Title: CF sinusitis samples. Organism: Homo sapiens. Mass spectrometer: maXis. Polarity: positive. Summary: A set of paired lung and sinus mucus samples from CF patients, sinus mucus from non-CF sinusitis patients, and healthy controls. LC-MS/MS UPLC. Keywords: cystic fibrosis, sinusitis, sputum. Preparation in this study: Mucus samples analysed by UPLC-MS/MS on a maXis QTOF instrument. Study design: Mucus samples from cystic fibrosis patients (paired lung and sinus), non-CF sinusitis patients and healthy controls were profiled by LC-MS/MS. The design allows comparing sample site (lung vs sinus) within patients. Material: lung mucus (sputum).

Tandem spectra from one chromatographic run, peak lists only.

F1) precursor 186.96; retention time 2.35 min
> 50 %: 122.95; 134.48; 138.95; 140.96; 158.97 | 15–50 %: 107.97; 116.97; 123.96; 142.99; 148.97

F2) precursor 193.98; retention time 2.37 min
> 50 %: 114.96; 116.93; 134.94; 138.41; 141.98; 154.45; 158.96; 163.11; 169.04; 185.96

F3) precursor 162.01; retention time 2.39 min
> 50 %: 97.96; 115.97; 124.98; 133.98; 134.94 | 15–50 %: 88.95; 106.97; 116.93; 138.95; 142.98

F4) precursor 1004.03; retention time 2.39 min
> 50 %: 943.99 | 15–50 %: 945.00 | ≤ 15 %: 730.71; 748.15; 771.63; 813.29; 830.61; 868.71; 945.97; 949.64

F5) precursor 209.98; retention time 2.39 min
> 50 %: 133.98 | 15–50 %: 106.96; 115.97; 124.97; 142.99; 158.97; 168.96; 178.99; 183.98; 186.97

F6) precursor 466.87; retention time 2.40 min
> 50 %: 370.89 | 15–50 %: 292.91; 329.91; 334.86; 345.32; 350.88; 352.88; 360.91; 388.90; 404.85

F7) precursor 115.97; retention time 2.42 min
> 50 %: 99.93; 106.96; 115.97

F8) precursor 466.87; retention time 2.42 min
> 50 %: 334.86; 352.87; 370.89; 372.35 | 15–50 %: 279.89; 303.38; 329.38; 332.88; 336.88; 374.74

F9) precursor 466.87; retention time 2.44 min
> 50 %: 369.97; 370.88 | 15–50 %: 152.97; 244.14; 256.88; 290.90; 321.80; 350.87; 352.87; 402.86

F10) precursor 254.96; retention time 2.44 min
> 50 %: 183.92; 200.93; 200.94; 216.93; 218.94; 236.95; 252.96 | 15–50 %: 197.43; 198.92; 230.93

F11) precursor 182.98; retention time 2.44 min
> 50 %: 106.96; 115.97; 133.98; 142.98; 152.95 | 15–50 %: 88.95; 89.45; 97.97; 145.93; 172.98

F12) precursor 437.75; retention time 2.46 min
> 50 %: 127.09; 155.08; 195.11; 312.68; 380.24 | 15–50 %: 244.13; 252.13; 280.94; 283.18; 386.87

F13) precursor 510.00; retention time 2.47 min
> 50 %: 386.86; 388.89; 452.83 | 15–50 %: 195.91; 259.10; 378.51; 397.28; 410.86; 427.84; 462.31

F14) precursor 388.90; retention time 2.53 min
> 50 %: 290.90; 329.89; 334.86; 354.87 | 15–50 %: 193.90; 273.84; 285.37; 289.92; 320.96; 338.89

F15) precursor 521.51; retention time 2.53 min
> 50 %: 311.42; 386.99; 389.83; 436.16; 451.48; 481.01; 498.50; 499.00; 507.50; 516.51

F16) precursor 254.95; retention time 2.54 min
> 50 %: 216.93; 218.94; 234.95; 236.94 | 15–50 %: 158.93; 165.90; 183.91; 194.91; 198.92; 248.94

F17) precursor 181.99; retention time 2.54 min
> 50 %: 115.97; 116.93; 122.95; 124.97; 133.98; 134.94; 142.98 | 15–50 %: 101.95; 152.95; 176.98

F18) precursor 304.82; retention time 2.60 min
> 50 %: 227.89; 245.90; 262.93; 263.91; 292.65 | 15–50 %: 150.10; 241.12; 253.12; 258.13; 290.57

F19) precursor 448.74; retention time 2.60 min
> 50 %: 155.09; 287.85; 352.12; 366.68; 387.86; 388.18; 404.43; 420.70 | 15–50 %: 368.18; 390.36

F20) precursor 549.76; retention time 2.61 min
> 50 %: 155.08; 527.00 | 15–50 %: 127.09; 442.87; 454.82; 461.19; 498.50; 498.99; 519.01; 527.25

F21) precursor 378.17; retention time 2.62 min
> 50 %: 110.07; 127.09; 214.13; 274.90; 294.90; 312.91 | 15–50 %: 197.10; 293.87; 313.90; 340.19

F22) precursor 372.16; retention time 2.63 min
> 50 %: 127.08; 134.95; 155.08; 180.95; 322.39; 354.89; 372.15 | 15–50 %: 292.49; 320.41; 330.37

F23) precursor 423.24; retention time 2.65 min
> 50 %: 326.18; 374.71 | 15–50 %: 126.06; 129.10; 167.12; 304.54; 320.89; 326.71; 375.21; 379.19

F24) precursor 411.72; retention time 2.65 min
> 50 %: 352.87; 370.88 | 15–50 %: 116.07; 260.08; 334.87; 335.55; 340.53; 343.68; 372.88; 374.99

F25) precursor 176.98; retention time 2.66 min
> 50 %: 88.96; 138.95; 140.96; 158.97; 174.97; 176.98 | 15–50 %: 116.00; 120.94; 122.95; 156.97

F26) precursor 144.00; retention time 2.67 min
> 50 %: 88.95; 97.99; 124.98; 133.98; 134.48; 134.95 | 15–50 %: 98.02; 131.00

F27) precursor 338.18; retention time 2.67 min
> 50 %: 110.07; 129.10; 235.12; 273.39; 294.90; 296.92; 316.91 | 15–50 %: 127.09; 251.91; 320.89

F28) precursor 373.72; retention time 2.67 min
> 50 %: 127.09; 129.10; 155.08; 354.89 | 15–50 %: 136.07; 283.17; 294.90; 312.92; 355.89; 356.89

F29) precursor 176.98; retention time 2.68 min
> 50 %: 122.95; 134.94; 152.96; 174.98; 176.98 | 15–50 %: 116.93; 139.95; 140.96; 158.97; 170.96

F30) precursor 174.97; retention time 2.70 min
> 50 %: 134.94; 138.95; 156.96; 158.97; 174.97 | 15–50 %: 120.94; 120.95; 122.95; 140.96; 145.06
